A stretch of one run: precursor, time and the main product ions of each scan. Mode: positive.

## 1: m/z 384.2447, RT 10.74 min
- Strong: 384.2407 / 308.2262 / 362.2645 / 324.2344 / 323.2707 / 326.2325 / 332.2530 / 322.2737 / 344.2516 / 342.2266 / 339.2397 / 338.2324 / 331.0229 / 182.0500 / 196.0580 / 295.2158 / 350.0263 / 357.2496

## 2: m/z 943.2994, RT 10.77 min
- Strong: 322.2723 / 323.2746 / 644.0126
- Weak: 324.2789 / 645.0150 / 880.9033 / 330.2340 / 322.1147 / 641.8727 / 611.9323 / 615.2549 / 282.2778 / 885.7297

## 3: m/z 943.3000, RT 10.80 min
- Strong: 322.2706 / 323.2700 / 644.0087
- Weak: 645.0139 / 324.2815 / 569.8699 / 718.8141 / 864.5239 / 753.5051 / 855.6757 / 881.4528 / 900.0080 / 256.2609 / 278.9707 / 323.1908 / 645.0886 / 850.7751 / 304.9096

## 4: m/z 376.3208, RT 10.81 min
- Strong: 376.3177
- Weak: 334.2825 / 221.0009 / 335.1746 / 356.2479 / 150.0366 / 284.9491 / 300.2879 / 332.6725 / 333.1155 / 315.8484 / 356.2982 / 306.9459 / 318.8655 / 143.9014 / 309.2095 / 374.2076 / 214.9249

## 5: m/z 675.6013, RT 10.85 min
- Strong: 376.3165 / 377.3188 / 378.3214 / 377.1701
- Weak: 551.8052 / 608.3683 / 363.0846 / 361.0775 / 451.8086 / 616.1933 / 647.7451 / 294.8910 / 337.3021 / 296.8045 / 322.2612 / 337.2766 / 436.9535 / 321.1939

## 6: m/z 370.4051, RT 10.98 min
- Strong: 370.4046
- Weak: 301.0849 / 230.2476 / 321.0011 / 202.2251 / 226.9335 / 329.2593 / 348.6535 / 135.0047 / 204.2281 / 173.0765 / 187.1359 / 136.9308 / 198.9723 / 275.9803 / 313.9411 / 360.9790 / 302.2359

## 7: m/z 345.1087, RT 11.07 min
- Strong: 345.1060
- Weak: 156.1372 / 302.0458 / 157.1444 / 333.1954 / 222.0406 / 274.8905 / 163.0796 / 286.3069 / 197.0178 / 343.2141 / 202.0130 / 226.9157 / 283.9321 / 325.8941 / 326.9512 / 283.2048 / 306.8762

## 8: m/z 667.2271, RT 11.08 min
- Strong: 345.1068 / 346.1089
- Weak: 347.1074 / 156.1391 / 348.1119 / 173.0923 / 664.3010

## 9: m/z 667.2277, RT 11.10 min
- Strong: 345.1064 / 346.1099 / 156.1378
- Weak: 347.1055 / 349.1109 / 157.1422 / 348.1020

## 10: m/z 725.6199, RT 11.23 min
- Strong: 374.3028 / 375.3064
- Weak: 589.5518 / 638.8708 / 407.7509 / 601.8129 / 262.0370 / 402.8828 / 680.9460 / 405.2992 / 184.0775 / 392.7964 / 543.4891 / 365.1425 / 723.4419 / 311.8290 / 375.1319 / 664.1365

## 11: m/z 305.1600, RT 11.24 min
- Strong: 305.1577 / 129.0730 / 207.2110
- Weak: 161.8822 / 206.0781 / 230.1981 / 257.2270 / 303.2349 / 259.1232 / 271.2498 / 262.9269 / 147.1158 / 175.1695 / 283.2315 / 219.0642 / 161.1411 / 285.2209 / 223.0975

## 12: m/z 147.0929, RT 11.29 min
- Strong: 135.1046 / 120.0804
- Weak: 132.0085 / 105.9564 / 122.0204 / 147.0921 / 104.0105 / 121.9633 / 124.0136 / 134.0948 / 123.9627 / 129.0436 / 104.0536 / 133.9593 / 118.0630 / 103.9582 / 135.9058

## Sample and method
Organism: Veillonella oral taxon 158
Acquired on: maXis
Material: biofilm extract
Title: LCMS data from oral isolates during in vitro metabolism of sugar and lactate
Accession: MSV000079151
